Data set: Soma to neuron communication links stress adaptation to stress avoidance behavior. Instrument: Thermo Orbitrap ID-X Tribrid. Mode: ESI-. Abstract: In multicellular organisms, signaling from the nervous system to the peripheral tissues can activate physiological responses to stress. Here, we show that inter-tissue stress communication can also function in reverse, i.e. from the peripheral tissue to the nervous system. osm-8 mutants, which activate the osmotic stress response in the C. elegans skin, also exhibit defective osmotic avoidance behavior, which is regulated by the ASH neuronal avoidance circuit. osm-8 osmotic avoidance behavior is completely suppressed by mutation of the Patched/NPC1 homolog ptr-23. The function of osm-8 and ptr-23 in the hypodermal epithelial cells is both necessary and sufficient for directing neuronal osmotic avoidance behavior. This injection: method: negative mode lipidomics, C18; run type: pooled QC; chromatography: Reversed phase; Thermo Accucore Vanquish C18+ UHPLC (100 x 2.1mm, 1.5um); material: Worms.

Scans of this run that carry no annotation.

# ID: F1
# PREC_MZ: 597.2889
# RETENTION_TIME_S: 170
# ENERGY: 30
# Product m/z;intensity
345.7841;813
118.7372;752
105.6128;960
84.3861;851
78.6989;869
68.9185;999
68.6273;900

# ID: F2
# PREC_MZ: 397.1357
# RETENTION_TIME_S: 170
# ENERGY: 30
# Product m/z;intensity
225.0079;999
157.1851;106
153.1811;114
131.0406;113
59.0138;164

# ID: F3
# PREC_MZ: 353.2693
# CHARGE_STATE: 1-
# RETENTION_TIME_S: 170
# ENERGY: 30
# Product m/z;intensity
353.2661;999
126.9594;641

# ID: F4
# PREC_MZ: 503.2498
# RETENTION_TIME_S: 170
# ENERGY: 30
# Product m/z;intensity
306.2520;999
305.2494;375
214.0480;51
59.0138;108

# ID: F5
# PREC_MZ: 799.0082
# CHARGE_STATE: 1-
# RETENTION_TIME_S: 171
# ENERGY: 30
# Product m/z;intensity
388.1004;130
218.9859;999
93.0036;133

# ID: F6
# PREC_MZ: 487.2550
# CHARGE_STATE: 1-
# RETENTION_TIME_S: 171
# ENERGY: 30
# Product m/z;intensity
427.0611;131
177.0956;999
110.0958;115
102.0217;118
74.0873;121
63.9625;212
59.0139;179

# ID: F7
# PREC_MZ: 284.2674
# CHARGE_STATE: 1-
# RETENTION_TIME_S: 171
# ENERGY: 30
# Product m/z;intensity
284.2680;999
274.1915;89
192.0760;90
87.0086;123
59.0141;83

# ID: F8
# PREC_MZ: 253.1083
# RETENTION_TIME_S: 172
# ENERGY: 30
# Product m/z;intensity
209.1550;999
112.7586;152

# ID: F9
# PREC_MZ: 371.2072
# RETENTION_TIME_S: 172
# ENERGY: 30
# Product m/z;intensity
371.2114;510
167.8226;300
132.8338;252
87.0088;474
62.0248;264
59.0139;999

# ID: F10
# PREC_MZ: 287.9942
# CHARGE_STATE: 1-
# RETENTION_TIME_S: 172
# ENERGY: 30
# Product m/z;intensity
227.9729;119
173.5856;61
81.7682;70
77.4810;55
59.0138;999

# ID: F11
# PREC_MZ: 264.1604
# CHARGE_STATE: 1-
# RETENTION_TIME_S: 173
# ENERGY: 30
# Product m/z;intensity
264.1605;999
181.8647;54
92.0135;57
64.9098;57

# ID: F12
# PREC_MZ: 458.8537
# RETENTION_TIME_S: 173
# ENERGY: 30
# Product m/z;intensity
382.4177;75
258.2096;73
165.0538;94
157.0879;105
116.0223;83
82.0629;90
80.9167;999
78.9188;819
61.9883;107
59.0138;758

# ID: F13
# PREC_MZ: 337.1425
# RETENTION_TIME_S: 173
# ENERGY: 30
# Product m/z;intensity
208.0344;946
110.7700;862
80.3478;999
79.3295;837
74.2763;862
53.5850;861

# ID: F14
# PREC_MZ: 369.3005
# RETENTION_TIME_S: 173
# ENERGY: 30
# Product m/z;intensity
369.3047;999
192.9871;225
124.0208;194
90.8761;194
59.0138;368
50.9469;193

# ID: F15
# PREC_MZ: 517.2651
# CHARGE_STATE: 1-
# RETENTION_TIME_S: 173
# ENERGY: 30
# Product m/z;intensity
435.1523;534
376.8284;507
295.0683;704
279.1205;428
253.1649;460
240.2255;453
215.0937;764
97.0659;651
61.9883;925
59.0138;999

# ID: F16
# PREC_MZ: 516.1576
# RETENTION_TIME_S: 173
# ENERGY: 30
# Product m/z;intensity
451.7266;155
365.0642;156
294.0709;186
293.0691;273
225.0086;288
208.0553;160
65.8866;178
61.9883;999
59.0138;217

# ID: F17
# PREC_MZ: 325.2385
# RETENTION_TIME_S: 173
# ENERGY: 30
# Product m/z;intensity
325.2364;999
281.2136;719

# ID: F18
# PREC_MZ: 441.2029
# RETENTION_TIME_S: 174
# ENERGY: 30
# Product m/z;intensity
441.2040;999
425.0777;204
403.3765;25
397.3022;46
396.3017;70
384.1414;30
185.0029;21
59.0137;31

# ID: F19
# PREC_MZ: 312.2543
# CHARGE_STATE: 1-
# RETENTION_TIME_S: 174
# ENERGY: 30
# Product m/z;intensity
188.7448;511
100.6008;584
96.8198;515
77.8254;493
65.0989;537
60.7950;475
59.0139;999
54.8453;500
53.4522;557

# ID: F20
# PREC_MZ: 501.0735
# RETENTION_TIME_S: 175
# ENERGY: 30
# Product m/z;intensity
501.0700;667
414.7235;377
400.8199;336
353.0348;427
284.9771;592
199.1702;999
112.8979;309
59.0136;521

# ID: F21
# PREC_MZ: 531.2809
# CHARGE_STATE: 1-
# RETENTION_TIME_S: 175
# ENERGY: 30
# Product m/z;intensity
477.2924;529
126.0546;527
97.0662;616
85.8771;559
59.0140;999

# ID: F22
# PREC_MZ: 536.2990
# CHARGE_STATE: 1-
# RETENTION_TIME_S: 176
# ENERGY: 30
# Product m/z;intensity
536.2947;149
408.9012;135
281.2487;999
175.1453;125
159.8456;137
61.9882;337

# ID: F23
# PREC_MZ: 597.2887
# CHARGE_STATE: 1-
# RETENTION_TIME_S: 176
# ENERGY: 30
# Product m/z;intensity
566.9634;981
424.8159;943
378.2968;999
290.9120;866
204.0668;886
189.1945;907
153.1007;882
150.1309;884
141.8345;915
95.8942;898

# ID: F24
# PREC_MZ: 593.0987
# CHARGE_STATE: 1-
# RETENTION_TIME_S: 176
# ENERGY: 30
# Product m/z;intensity
245.8719;945
123.7399;946
117.5702;749
115.0005;999
71.5575;760

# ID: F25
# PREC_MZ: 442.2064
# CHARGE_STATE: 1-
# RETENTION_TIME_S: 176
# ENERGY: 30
# Product m/z;intensity
442.2063;999
194.0396;69
155.9434;73
83.0809;70

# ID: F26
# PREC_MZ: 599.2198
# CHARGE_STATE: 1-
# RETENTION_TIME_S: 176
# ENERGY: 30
# Product m/z;intensity
297.2455;999
193.2535;198
145.0508;661
101.5920;243
87.0087;441
73.8493;214

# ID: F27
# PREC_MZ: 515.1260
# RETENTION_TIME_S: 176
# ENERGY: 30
# Product m/z;intensity
462.4280;350
293.0708;918
225.0089;813
213.1498;999
127.0408;372
61.9886;380
59.0138;627

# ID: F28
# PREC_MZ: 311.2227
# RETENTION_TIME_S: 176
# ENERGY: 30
# Product m/z;intensity
311.2228;999
293.0805;470

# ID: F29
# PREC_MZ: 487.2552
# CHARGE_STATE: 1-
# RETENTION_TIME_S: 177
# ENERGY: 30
# Product m/z;intensity
450.2356;173
405.8303;180
401.6620;179
400.3908;174
177.0957;999
63.9623;211
59.0140;512

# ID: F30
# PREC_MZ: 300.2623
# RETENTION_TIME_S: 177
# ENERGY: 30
# Product m/z;intensity
300.2624;145
285.1348;483
217.0721;999
217.0458;74
147.9488;38
59.0139;84
56.0651;37

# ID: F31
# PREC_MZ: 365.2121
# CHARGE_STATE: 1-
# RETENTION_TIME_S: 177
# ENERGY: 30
# Product m/z;intensity
365.2120;999
305.1638;69
204.7956;64
102.0630;67
65.0597;70
61.9881;81
59.0139;116
59.0103;63

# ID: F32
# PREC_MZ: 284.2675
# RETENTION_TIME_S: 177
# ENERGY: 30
# Product m/z;intensity
284.2678;999
273.0042;107
259.2284;91
124.9245;86
87.0086;122
59.0140;159

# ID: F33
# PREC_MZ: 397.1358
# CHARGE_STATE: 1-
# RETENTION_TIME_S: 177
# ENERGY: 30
# Product m/z;intensity
225.0079;999
176.0237;133
78.9189;230

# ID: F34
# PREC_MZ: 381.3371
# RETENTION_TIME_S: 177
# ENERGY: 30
# Product m/z;intensity
381.3415;673
217.0028;266
193.0849;96
59.0139;999
51.0152;91

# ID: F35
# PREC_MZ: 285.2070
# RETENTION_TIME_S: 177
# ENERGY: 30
# Product m/z;intensity
285.2090;999
170.8388;295
87.0089;364
59.0136;599

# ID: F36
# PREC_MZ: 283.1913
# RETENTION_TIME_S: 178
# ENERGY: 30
# Product m/z;intensity
283.1923;999
201.0260;351
83.0504;437
67.0327;332
60.9667;302
57.0346;406

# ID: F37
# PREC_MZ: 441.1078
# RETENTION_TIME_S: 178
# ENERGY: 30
# Product m/z;intensity
425.0767;537
397.3017;576
396.2982;999
74.9471;198
59.0139;338

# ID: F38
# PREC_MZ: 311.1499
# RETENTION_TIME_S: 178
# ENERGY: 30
# Product m/z;intensity
266.9200;951
223.2079;999

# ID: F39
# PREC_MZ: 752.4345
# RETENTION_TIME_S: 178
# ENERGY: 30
# Product m/z;intensity
678.3938;589
592.4969;467
294.9731;481
281.2500;999
153.0558;711
136.1460;398
109.0663;482

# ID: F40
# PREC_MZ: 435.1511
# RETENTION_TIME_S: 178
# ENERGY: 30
# Product m/z;intensity
435.1514;560
419.1187;45
59.0553;33
59.0138;999

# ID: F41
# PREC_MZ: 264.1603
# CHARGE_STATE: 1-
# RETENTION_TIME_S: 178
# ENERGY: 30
# Product m/z;intensity
264.1607;999
244.1784;53
221.1950;47
199.1276;44
182.9311;45

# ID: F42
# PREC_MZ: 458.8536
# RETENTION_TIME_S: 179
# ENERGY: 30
# Product m/z;intensity
157.0514;47
80.9167;999
78.9187;687
66.9871;40
59.0137;567

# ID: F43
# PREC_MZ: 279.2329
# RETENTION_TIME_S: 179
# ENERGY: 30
# Product m/z;intensity
279.2327;999
245.2693;88
165.0995;103
134.0943;97
122.9088;88
122.1471;87
67.0851;89

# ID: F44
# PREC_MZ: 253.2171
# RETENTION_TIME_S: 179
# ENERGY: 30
# Product m/z;intensity
253.2161;999
209.1550;317

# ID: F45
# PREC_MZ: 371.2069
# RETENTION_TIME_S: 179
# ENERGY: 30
# Product m/z;intensity
243.9606;335
97.5515;305
59.0139;999
55.3837;270
52.6184;343

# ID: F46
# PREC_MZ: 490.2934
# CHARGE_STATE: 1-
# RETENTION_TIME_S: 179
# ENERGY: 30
# Product m/z;intensity
294.2526;608
286.8096;463
145.0518;451
97.0658;766
87.0092;768
59.0139;999

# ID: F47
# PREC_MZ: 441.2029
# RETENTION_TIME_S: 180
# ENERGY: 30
# Product m/z;intensity
441.2039;999
397.3039;19
396.2997;49
249.9420;19
148.0597;15
59.0139;25
58.9210;16

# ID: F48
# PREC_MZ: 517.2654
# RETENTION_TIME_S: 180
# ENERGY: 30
# Product m/z;intensity
502.6861;464
488.3088;472
436.6835;519
274.0760;568
258.1760;519
189.9262;482
110.0738;430
99.8801;428
99.0463;486
59.0138;999

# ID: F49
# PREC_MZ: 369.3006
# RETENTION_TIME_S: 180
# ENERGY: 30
# Product m/z;intensity
369.3055;999
122.7943;175
67.2715;234
59.0138;350

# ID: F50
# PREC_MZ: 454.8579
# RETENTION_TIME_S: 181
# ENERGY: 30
# Product m/z;intensity
370.1268;139
196.0952;169
140.1112;136
112.9195;143
78.9187;999
61.9884;133
59.0139;450

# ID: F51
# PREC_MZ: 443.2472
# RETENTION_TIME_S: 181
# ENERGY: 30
# Product m/z;intensity
392.4470;449
278.9008;478
84.9824;518
59.0141;999

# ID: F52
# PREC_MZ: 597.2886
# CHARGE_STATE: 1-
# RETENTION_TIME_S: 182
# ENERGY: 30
# Product m/z;intensity
409.2139;958
135.2138;999
95.7860;959
82.7549;857

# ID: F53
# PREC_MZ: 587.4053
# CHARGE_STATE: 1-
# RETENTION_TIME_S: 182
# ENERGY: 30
# Product m/z;intensity
513.3680;185
288.2924;999
140.8333;52
112.9860;59
99.0459;62

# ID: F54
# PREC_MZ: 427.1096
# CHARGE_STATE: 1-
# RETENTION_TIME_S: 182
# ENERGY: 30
# Product m/z;intensity
411.5535;111
367.0892;877
301.1260;86
126.6457;108
59.0138;999
58.3219;105

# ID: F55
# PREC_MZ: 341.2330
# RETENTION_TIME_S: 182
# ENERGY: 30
# Product m/z;intensity
341.2299;999
324.3383;467
240.0856;464

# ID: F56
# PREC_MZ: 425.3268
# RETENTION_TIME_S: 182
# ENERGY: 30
# Product m/z;intensity
425.3264;999
365.1628;293
150.9893;733
100.9942;194
87.0086;223
59.0137;244

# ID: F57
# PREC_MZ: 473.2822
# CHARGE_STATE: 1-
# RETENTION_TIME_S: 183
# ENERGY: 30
# Product m/z;intensity
473.2827;999
87.0087;8
59.0138;29

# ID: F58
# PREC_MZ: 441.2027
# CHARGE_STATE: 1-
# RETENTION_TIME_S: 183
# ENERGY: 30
# Product m/z;intensity
441.2028;999
346.8515;661
256.2525;735
124.1349;762
122.9986;723
59.9798;746

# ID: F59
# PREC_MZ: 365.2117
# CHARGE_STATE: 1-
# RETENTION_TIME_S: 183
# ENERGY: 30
# Product m/z;intensity
365.2123;999
150.9893;147
113.0032;37
72.9509;35
71.9788;31

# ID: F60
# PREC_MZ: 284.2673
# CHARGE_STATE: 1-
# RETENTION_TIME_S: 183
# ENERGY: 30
# Product m/z;intensity
284.2679;999
209.0437;109
59.0137;144

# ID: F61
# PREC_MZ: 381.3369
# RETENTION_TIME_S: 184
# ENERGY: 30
# Product m/z;intensity
381.3399;999
334.8074;79
244.9690;85
217.0031;80
123.8705;98
59.0138;128

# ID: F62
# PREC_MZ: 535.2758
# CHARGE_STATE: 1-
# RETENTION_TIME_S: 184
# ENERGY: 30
# Product m/z;intensity
326.3334;119
282.8269;100
281.2486;999
61.9886;128

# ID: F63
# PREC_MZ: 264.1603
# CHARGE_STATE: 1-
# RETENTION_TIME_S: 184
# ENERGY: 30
# Product m/z;intensity
264.1600;999
229.4398;55
227.5265;57
85.3190;48
63.3771;51
54.1465;53
52.8880;50
52.6762;47

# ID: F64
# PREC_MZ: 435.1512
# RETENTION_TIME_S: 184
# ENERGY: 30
# Product m/z;intensity
435.1516;485
59.0138;999

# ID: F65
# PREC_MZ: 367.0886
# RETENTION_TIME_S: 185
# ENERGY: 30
# Product m/z;intensity
367.0885;999
359.3870;120
291.7113;108
282.0755;103
83.9739;133

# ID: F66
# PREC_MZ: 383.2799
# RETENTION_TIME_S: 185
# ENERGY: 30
# Product m/z;intensity
383.2778;999
242.9637;388
211.7633;367
59.0139;416
55.9264;391

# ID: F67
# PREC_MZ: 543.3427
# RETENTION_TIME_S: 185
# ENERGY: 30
# Product m/z;intensity
529.4730;300
344.7598;234
288.2934;999
282.9355;259
126.0412;233

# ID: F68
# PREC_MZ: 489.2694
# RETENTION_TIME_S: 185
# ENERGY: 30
# Product m/z;intensity
326.2697;438
283.1107;999
175.9403;420
171.1176;452
100.9338;507
97.0662;653
93.9067;450
92.9627;406
87.0089;713
59.0139;559

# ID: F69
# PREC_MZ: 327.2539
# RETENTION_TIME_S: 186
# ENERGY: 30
# Product m/z;intensity
327.2571;999
130.1022;168
125.0918;156
113.0607;183
59.0140;446

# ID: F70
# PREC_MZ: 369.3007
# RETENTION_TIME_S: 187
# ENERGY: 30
# Product m/z;intensity
369.3033;999
351.2917;177
82.9595;152
69.9986;141

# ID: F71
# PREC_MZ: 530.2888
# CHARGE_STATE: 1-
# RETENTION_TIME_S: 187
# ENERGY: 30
# Product m/z;intensity
305.2471;999
255.0948;219
111.9421;211
61.9883;462

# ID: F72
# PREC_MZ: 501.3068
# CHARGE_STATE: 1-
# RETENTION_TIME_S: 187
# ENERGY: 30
# Product m/z;intensity
306.0779;500
305.2497;999
274.0108;545
173.1150;623
96.8987;526

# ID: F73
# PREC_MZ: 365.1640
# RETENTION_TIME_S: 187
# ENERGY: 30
# Product m/z;intensity
291.8363;111
227.7589;147
150.9890;999

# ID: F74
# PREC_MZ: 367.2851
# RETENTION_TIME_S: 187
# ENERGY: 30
# Product m/z;intensity
367.2846;999
351.0590;713

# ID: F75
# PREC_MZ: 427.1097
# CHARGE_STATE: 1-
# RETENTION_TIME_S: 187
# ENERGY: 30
# Product m/z;intensity
367.0881;999
136.1991;73
89.8270;60
69.5862;66
67.6874;62
59.0138;961

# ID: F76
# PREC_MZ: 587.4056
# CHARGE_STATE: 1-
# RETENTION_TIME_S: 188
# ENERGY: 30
# Product m/z;intensity
513.3641;227
288.2932;999
254.1429;157
185.9645;134
103.0535;169

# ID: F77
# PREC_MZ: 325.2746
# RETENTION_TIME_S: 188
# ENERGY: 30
# Product m/z;intensity
325.2773;999
85.4419;149
72.5086;155
72.1717;149
59.0138;195

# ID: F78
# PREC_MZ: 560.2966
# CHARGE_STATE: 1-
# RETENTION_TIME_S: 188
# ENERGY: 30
# Product m/z;intensity
547.7912;58
478.2942;155
281.2491;999
231.2113;59

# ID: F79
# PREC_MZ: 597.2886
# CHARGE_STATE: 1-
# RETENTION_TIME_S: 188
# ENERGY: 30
# Product m/z;intensity
237.0654;965
202.4759;999
124.9755;978
120.9024;955
64.8202;958

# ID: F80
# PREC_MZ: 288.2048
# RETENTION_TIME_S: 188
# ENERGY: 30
# Product m/z;intensity
228.9794;54
227.9736;121
203.9733;100
134.8656;44
59.0138;999

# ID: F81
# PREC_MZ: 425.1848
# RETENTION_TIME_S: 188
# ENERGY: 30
# Product m/z;intensity
365.1631;233
240.0994;109
150.9889;999

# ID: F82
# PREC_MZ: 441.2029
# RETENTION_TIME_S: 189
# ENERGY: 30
# Product m/z;intensity
441.2047;999
397.3011;39
396.2980;82
253.1589;36
59.0139;77

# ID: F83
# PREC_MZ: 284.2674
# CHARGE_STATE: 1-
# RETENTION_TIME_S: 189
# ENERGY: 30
# Product m/z;intensity
284.2680;999
127.3818;73
116.6863;80
109.4442;76
63.2040;68
61.7553;70
59.0139;144

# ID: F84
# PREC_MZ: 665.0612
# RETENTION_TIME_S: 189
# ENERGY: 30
# Product m/z;intensity
267.2327;559
162.0910;379
115.0403;999
101.0247;905

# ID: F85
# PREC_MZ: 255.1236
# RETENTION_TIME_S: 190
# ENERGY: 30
# Product m/z;intensity
255.1243;999
59.0137;984

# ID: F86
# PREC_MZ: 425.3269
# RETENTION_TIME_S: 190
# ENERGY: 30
# Product m/z;intensity
425.3315;735
365.1646;614
150.9885;999
119.0871;143

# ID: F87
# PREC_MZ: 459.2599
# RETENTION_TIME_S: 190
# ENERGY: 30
# Product m/z;intensity
263.9668;347
160.9738;296
87.0088;375
59.0140;999

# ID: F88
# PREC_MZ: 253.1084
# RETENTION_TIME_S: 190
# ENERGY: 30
# Product m/z;intensity
209.1555;999
151.5189;172
142.2237;211
140.4946;217
104.5466;186
96.5819;197
51.3267;208

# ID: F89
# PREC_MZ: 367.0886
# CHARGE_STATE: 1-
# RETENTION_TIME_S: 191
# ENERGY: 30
# Product m/z;intensity
367.0893;999
351.0571;224
152.9857;92
63.0120;62

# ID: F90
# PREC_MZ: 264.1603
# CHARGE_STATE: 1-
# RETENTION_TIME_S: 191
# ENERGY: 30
# Product m/z;intensity
264.1585;999
218.1512;145
201.5171;152
89.7339;149
85.1875;148
80.8225;164
72.3092;180

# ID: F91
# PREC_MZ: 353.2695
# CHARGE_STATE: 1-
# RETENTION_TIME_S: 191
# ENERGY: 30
# Product m/z;intensity
353.2664;999
208.2303;332
207.2160;337
203.8102;400

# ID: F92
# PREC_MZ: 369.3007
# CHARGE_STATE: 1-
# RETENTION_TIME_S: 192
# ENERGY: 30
# Product m/z;intensity
369.3035;999
331.6942;135
158.0568;146
104.8584;127
103.9084;131
59.0139;203

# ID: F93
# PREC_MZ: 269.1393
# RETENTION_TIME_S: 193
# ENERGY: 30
# Product m/z;intensity
225.2245;999

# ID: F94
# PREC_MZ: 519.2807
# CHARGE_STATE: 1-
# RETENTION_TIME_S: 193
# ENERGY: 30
# Product m/z;intensity
510.2031;537
485.8799;476
475.7308;459
411.2816;445
369.6798;454
348.7513;558
59.0139;999

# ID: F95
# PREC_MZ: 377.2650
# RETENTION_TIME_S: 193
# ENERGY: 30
# Product m/z;intensity
359.1540;564
232.9778;121
93.8773;117
72.0558;125
72.0321;123
61.9882;999
59.0139;299

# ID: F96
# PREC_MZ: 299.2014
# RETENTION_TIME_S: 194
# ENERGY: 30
# Product m/z;intensity
299.2019;999
217.0036;52
208.8510;35
87.0090;37
61.0695;28
59.0139;55

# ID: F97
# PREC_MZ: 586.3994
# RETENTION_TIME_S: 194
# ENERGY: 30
# Product m/z;intensity
513.3695;538
512.3632;140
288.2927;999
287.2863;274
242.0795;39
224.0692;124

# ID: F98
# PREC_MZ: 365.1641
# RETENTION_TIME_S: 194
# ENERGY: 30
# Product m/z;intensity
359.4615;168
192.8597;208
156.0681;176
155.3103;168
150.9885;999
134.5374;169
119.1656;164
102.8372;175
100.3046;180

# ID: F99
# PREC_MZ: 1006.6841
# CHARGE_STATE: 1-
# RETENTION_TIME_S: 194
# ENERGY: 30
# Product m/z;intensity
478.2949;298
282.2534;65
281.2486;999
281.2081;31
214.0475;35

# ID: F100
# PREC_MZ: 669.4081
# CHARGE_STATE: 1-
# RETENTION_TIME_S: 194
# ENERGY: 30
# Product m/z;intensity
358.6559;70
288.2943;80
229.1004;65
141.0167;999

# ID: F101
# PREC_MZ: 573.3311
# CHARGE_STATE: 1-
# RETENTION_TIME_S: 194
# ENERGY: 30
# Product m/z;intensity
515.0317;104
513.3641;499
288.2927;999
281.2475;843
152.9960;105
78.9591;105
62.0417;92

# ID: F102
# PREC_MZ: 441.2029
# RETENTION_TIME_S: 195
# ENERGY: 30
# Product m/z;intensity
441.2036;999
384.1335;13
309.2083;9
87.0086;9
59.0138;19
54.0434;9

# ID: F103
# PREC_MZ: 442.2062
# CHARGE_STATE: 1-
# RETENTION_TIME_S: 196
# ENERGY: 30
# Product m/z;intensity
442.2063;999
433.3629;31
329.8030;25
214.0910;27
211.7688;28
147.0187;26

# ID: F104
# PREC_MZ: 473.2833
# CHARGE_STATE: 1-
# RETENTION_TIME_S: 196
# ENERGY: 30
# Product m/z;intensity
473.2823;999
174.2136;40
125.0818;40
87.0088;102
59.0139;120
55.0226;43

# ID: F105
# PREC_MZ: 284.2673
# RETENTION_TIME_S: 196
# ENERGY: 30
# Product m/z;intensity
284.2680;999
205.2123;113
157.1046;122
156.1917;110
112.9551;126
109.9859;115
87.0088;175
66.0041;109
59.0141;139

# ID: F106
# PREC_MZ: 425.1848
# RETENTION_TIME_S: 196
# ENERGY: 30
# Product m/z;intensity
150.9886;661
66.3271;546
59.0139;999

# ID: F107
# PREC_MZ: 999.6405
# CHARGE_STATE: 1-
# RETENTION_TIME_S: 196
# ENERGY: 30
# Product m/z;intensity
478.2965;235
317.0779;42
282.2529;40
281.2485;999

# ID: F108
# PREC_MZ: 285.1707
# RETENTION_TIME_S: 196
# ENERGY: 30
# Product m/z;intensity
285.1728;690
267.1976;449
224.1799;335
119.9489;326
87.0090;579
59.0139;999
57.0344;452

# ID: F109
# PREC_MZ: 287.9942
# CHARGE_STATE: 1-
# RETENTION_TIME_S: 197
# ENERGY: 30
# Product m/z;intensity
227.9746;150
203.9731;94
185.9626;60
59.0139;999

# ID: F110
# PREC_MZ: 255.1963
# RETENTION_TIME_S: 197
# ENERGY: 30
# Product m/z;intensity
255.2609;13
255.2322;999
255.1965;163
255.1623;12
255.1251;16
255.0860;9

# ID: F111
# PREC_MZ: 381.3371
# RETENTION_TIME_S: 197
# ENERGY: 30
# Product m/z;intensity
381.3419;668
299.2027;93
198.1737;52
159.0846;999
113.1228;43
91.0218;480

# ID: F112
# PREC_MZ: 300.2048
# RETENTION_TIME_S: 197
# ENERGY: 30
# Product m/z;intensity
300.2060;999
246.7362;112
237.3017;98

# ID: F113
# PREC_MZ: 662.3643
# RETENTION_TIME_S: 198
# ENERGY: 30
# Product m/z;intensity
496.7188;92
440.5309;95
236.1047;101
141.0170;999

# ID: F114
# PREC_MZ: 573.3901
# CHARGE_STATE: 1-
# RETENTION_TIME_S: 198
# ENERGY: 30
# Product m/z;intensity
513.3704;567
288.3288;74
288.2922;999
281.2485;221
224.0699;105
172.0640;64
104.9535;68
84.0308;63
61.9883;63

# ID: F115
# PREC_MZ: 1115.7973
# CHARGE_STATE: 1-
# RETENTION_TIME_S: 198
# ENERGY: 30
# Product m/z;intensity
514.3740;113
513.3688;999
289.2953;40
288.3542;36
288.2924;762
229.7357;36
224.0707;58

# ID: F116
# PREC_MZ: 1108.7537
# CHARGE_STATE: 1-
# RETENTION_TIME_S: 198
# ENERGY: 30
# Product m/z;intensity
898.6651;109
513.3708;999
507.3297;152
506.3252;987
288.2916;664
281.2495;685
224.0685;188
190.1658;79

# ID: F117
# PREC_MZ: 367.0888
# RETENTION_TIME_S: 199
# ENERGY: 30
# Product m/z;intensity
367.0899;999
54.0239;143

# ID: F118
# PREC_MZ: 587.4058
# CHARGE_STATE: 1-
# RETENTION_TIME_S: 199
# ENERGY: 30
# Product m/z;intensity
514.3730;38
513.3697;518
289.2960;52
288.2927;999
224.0695;101
